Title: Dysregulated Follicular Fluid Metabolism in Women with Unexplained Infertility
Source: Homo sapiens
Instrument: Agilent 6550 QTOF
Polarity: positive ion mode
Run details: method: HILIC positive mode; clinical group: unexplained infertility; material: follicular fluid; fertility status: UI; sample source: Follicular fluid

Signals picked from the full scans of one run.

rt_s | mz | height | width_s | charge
335 | 185.1370 | 7.8e3 | 41 | -
335 | 243.2264 | 6.7e3 | 41 | -
335 | 304.2807 | 6.3e3 | 38 | -
335 | 261.2365 | 5.7e3 | 42 | -
335 | 375.3152 | 5.0e3 | 33 | -
335 | 174.8936 | 4.7e3 | 34 | -
335 | 130.1324 | 4.5e3 | 42 | -
335 | 332.2730 | 4.5e3 | 38 | -
335 | 114.0901 | 4.0e3 | 21 | -
335 | 114.1008 | 3.7e3 | 29 | -
335 | 300.3338 | 3.5e3 | 16 | -
335 | 128.1164 | 3.5e3 | 51 | -
335 | 173.0792 | 3.4e3 | 16 | -
335 | 270.1891 | 3.3e3 | 41 | -
335 | 324.1917 | 3.2e3 | 41 | -
335 | 362.1703 | 3.2e3 | 139 | -
335 | 355.2388 | 3.1e3 | 29 | -
335 | 438.2788 | 2.9e3 | 55 | -
335 | 375.7520 | 2.6e3 | 25 | -
335 | 313.2302 | 2.5e3 | 63 | -
335 | 340.2320 | 2.4e3 | 16 | -
335 | 433.2070 | 2.3e3 | 36 | -
335 | 405.2676 | 2.1e3 | 29 | -
335 | 327.7177 | 2.0e3 | 21 | -
340 | 319.1625 | 7.9e3 | 25 | -
340 | 199.1532 | 7.4e3 | 45 | -
340 | 265.1187 | 6.3e3 | 36 | -
340 | 263.1031 | 6.0e3 | 25 | -
340 | 116.0693 | 6.0e3 | 16 | -
340 | 352.1850 | 5.8e3 | 25 | -
340 | 224.1284 | 4.8e3 | 29 | -
340 | 293.1496 | 3.7e3 | 55 | -
340 | 213.1685 | 3.0e3 | 38 | -
340 | 368.1816 | 2.8e3 | 16 | -
340 | 120.0642 | 2.7e3 | 16 | -
340 | 129.1010 | 2.5e3 | 29 | -
340 | 138.0908 | 2.4e3 | 25 | -
340 | 197.1366 | 2.1e3 | 28 | -
343 | 178.0839 | 8.3e3 | 16 | -
343 | 207.1830 | 7.5e3 | 45 | -
343 | 297.1450 | 6.5e3 | 28 | -
343 | 102.0901 | 5.5e3 | 16 | -
343 | 332.1600 | 5.2e3 | 45 | -
343 | 430.7826 | 4.4e3 | 16 | -
343 | 445.2872 | 2.9e3 | 67 | -
343 | 275.1037 | 2.8e3 | 20 | -
343 | 346.1759 | 2.7e3 | 38 | -
348 | 112.0505 | 7.0e3 | 15 | -
348 | 102.0534 | 4.0e3 | 16 | -
348 | 291.1342 | 3.6e3 | 108 | -
348 | 143.1158 | 3.6e3 | 25 | -
348 | 419.2273 | 2.7e3 | 45 | -
348 | 526.4241 | 2.0e3 | 31 | -
352 | 538.3602 | 7.9e3 | 25 | -
352 | 283.2194 | 7.8e3 | 41 | -
352 | 521.3226 | 7.6e3 | 50 | -
352 | 326.2620 | 7.4e3 | 80 | -
352 | 354.2546 | 7.0e3 | 46 | -
352 | 369.3034 | 5.3e3 | 56 | -
352 | 492.3217 | 5.2e3 | 34 | -
352 | 462.2324 | 3.7e3 | 29 | -
352 | 249.0740 | 3.2e3 | 17 | -
352 | 437.2391 | 3.0e3 | 26 | -
352 | 360.1962 | 2.9e3 | 15 | -
352 | 419.1904 | 2.5e3 | 21 | -
352 | 340.2770 | 1.8e3 | 26 | -
352 | 268.1720 | 1.5e3 | 17 | -
355 | 251.1341 | 3.9e3 | 14 | -
355 | 333.1053 | 3.6e3 | 17 | -
360 | 976.8096 | 7.0e2 | 35 | -
365 | 872.8254 | 2.2e3 | 39 | -
365 | 975.3069 | 9.0e2 | 35 | -
365 | 736.8513 | 8.9e2 | 35 | -
365 | 444.9238 | 4.8e2 | 20 | -
365 | 500.9009 | 4.4e2 | 24 | -
371 | 839.3355 | 6.7e2 | 24 | -
375 | 940.8127 | 2.5e3 | 44 | -
375 | 240.9644 | 1.0e3 | 35 | -
375 | 805.3402 | 4.7e2 | 20 | -
380 | 312.0373 | 3.3e3 | 19 | -
380 | 975.8076 | 2.0e3 | 44 | -
380 | 771.8471 | 1.8e3 | 44 | -
380 | 873.3265 | 5.4e2 | 24 | -
380 | 771.3470 | 5.0e2 | 19 | -
384 | 703.8608 | 2.2e3 | 44 | -
384 | 839.8344 | 2.0e3 | 44 | 1
384 | 804.8388 | 1.3e3 | 39 | -
390 | 294.9358 | 6.3e3 | 49 | -
390 | 520.3201 | 6.0e3 | 29 | -
390 | 634.3980 | 5.1e3 | 23 | -
390 | 440.3387 | 3.4e3 | 19 | -
394 | 449.2834 | 7.4e3 | 23 | -
394 | 563.3614 | 6.4e3 | 23 | -
394 | 194.0197 | 6.3e3 | 19 | -
394 | 326.2610 | 6.3e3 | 23 | -
394 | 283.2196 | 6.0e3 | 28 | -
394 | 369.3025 | 6.0e3 | 19 | -
394 | 255.2245 | 4.7e3 | 23 | -
394 | 149.0163 | 4.7e3 | 19 | -
394 | 427.3028 | 4.3e3 | 19 | -
394 | 541.3797 | 3.9e3 | 14 | -
394 | 492.3239 | 3.7e3 | 19 | -
394 | 298.2662 | 3.4e3 | 19 | -
394 | 397.2973 | 3.3e3 | 29 | -
394 | 212.1832 | 3.3e3 | 24 | -
394 | 705.4353 | 3.2e3 | 19 | -
394 | 354.2554 | 3.2e3 | 33 | -
394 | 470.3438 | 3.0e3 | 14 | -
394 | 132.9852 | 2.9e3 | 23 | -
394 | 498.3385 | 2.8e3 | 23 | 1
394 | 612.4154 | 2.7e3 | 14 | -
394 | 662.3939 | 2.6e3 | 24 | -
394 | 314.2635 | 2.2e3 | 19 | -
394 | 483.3813 | 2.1e3 | 19 | -
394 | 569.3746 | 1.8e3 | 19 | -
394 | 733.4313 | 1.7e3 | 19 | -
394 | 268.9594 | 1.5e3 | 19 | -
394 | 776.4725 | 1.5e3 | 24 | -
394 | 363.9262 | 1.5e3 | 44 | -
394 | 454.3541 | 1.3e3 | 19 | -
394 | 551.3634 | 1.2e3 | 19 | -
394 | 719.4509 | 1.2e3 | 24 | -
394 | 451.2972 | 1.2e3 | 29 | -
394 | 852.8069 | 1.1e3 | 19 | -
394 | 954.7870 | 1.1e3 | 19 | -
399 | 254.8966 | 7.1e3 | 19 | -
399 | 322.8834 | 6.8e3 | 19 | -
399 | 526.8441 | 5.3e3 | 23 | -
399 | 662.8179 | 4.9e3 | 19 | -
399 | 798.7919 | 4.8e3 | 19 | -
399 | 866.7791 | 4.2e3 | 23 | -
399 | 934.7656 | 4.1e3 | 23 | -
399 | 240.1782 | 3.4e3 | 27 | -
399 | 300.9011 | 3.1e3 | 19 | -
399 | 232.9146 | 2.6e3 | 19 | -
399 | 504.8615 | 1.9e3 | 23 | -
403 | 477.2783 | 7.8e3 | 22 | -
403 | 436.2530 | 7.6e3 | 18 | -
403 | 590.3259 | 7.4e3 | 18 | -
403 | 464.2482 | 7.1e3 | 18 | -
403 | 493.2759 | 7.1e3 | 18 | -
403 | 360.1530 | 6.4e3 | 18 | -
403 | 450.2363 | 5.7e3 | 18 | -
403 | 507.2902 | 5.7e3 | 18 | -
403 | 406.2422 | 5.0e3 | 27 | -
403 | 199.1532 | 4.5e3 | 22 | -
403 | 277.1160 | 4.2e3 | 22 | -
403 | 142.9462 | 4.1e3 | 54 | -
403 | 417.2103 | 3.9e3 | 18 | -
403 | 410.2415 | 3.9e3 | 18 | -
403 | 479.2931 | 3.9e3 | 18 | -
403 | 377.2178 | 3.6e3 | 18 | -
403 | 242.1950 | 3.0e3 | 18 | -
403 | 478.2301 | 2.5e3 | 22 | -
403 | 325.2294 | 2.4e3 | 18 | -
403 | 270.1896 | 1.9e3 | 18 | -
403 | 197.1354 | 1.6e3 | 37 | -
403 | 368.2722 | 1.6e3 | 18 | -
408 | 281.1498 | 7.6e3 | 17 | -
408 | 187.1423 | 7.5e3 | 29 | -
408 | 202.0663 | 6.9e3 | 22 | -
408 | 407.1929 | 6.3e3 | 22 | -
408 | 341.2192 | 6.2e3 | 22 | -
408 | 288.1025 | 6.2e3 | 13 | -
408 | 403.1949 | 6.2e3 | 18 | -
408 | 562.3313 | 6.1e3 | 18 | -
408 | 466.2663 | 6.0e3 | 13 | -
408 | 554.3272 | 5.9e3 | 13 | -
408 | 465.2811 | 5.3e3 | 18 | -
408 | 388.1470 | 5.2e3 | 13 | -
408 | 362.1694 | 5.1e3 | 18 | -
408 | 407.2298 | 4.8e3 | 25 | -
408 | 185.1375 | 4.8e3 | 25 | -
408 | 578.3276 | 4.8e3 | 18 | -
408 | 504.2423 | 4.7e3 | 18 | -
408 | 459.1837 | 4.4e3 | 13 | -
408 | 550.3301 | 4.4e3 | 22 | -
408 | 169.9840 | 4.3e3 | 17 | -
408 | 492.2432 | 3.9e3 | 18 | -
408 | 228.1803 | 3.6e3 | 22 | -
408 | 169.1419 | 3.4e3 | 27 | -
408 | 404.1429 | 3.0e3 | 22 | -
408 | 481.2771 | 2.6e3 | 27 | -
408 | 157.1428 | 2.2e3 | 27 | -
408 | 213.1694 | 1.7e3 | 22 | -
408 | 429.1195 | 1.4e3 | 32 | -
412 | 391.0989 | 7.9e3 | 12 | -
412 | 138.0528 | 7.5e3 | 20 | -
416 | 150.1254 | 2.0e3 | 33 | -
420 | 242.2815 | 6.7e3 | 48 | 1
420 | 130.1571 | 5.6e3 | 16 | -
423 | 217.1664 | 4.2e3 | 57 | -
423 | 288.8572 | 2.1e3 | 46 | -
423 | 171.0744 | 2.0e3 | 18 | -
423 | 222.8862 | 1.7e3 | 22 | -
428 | 115.0495 | 5.4e3 | 14 | -
428 | 357.2460 | 5.2e3 | 18 | -
428 | 292.1163 | 4.0e3 | 14 | -
430 | 100.0747 | 7.7e3 | 26 | -
430 | 157.1059 | 7.1e3 | 29 | -
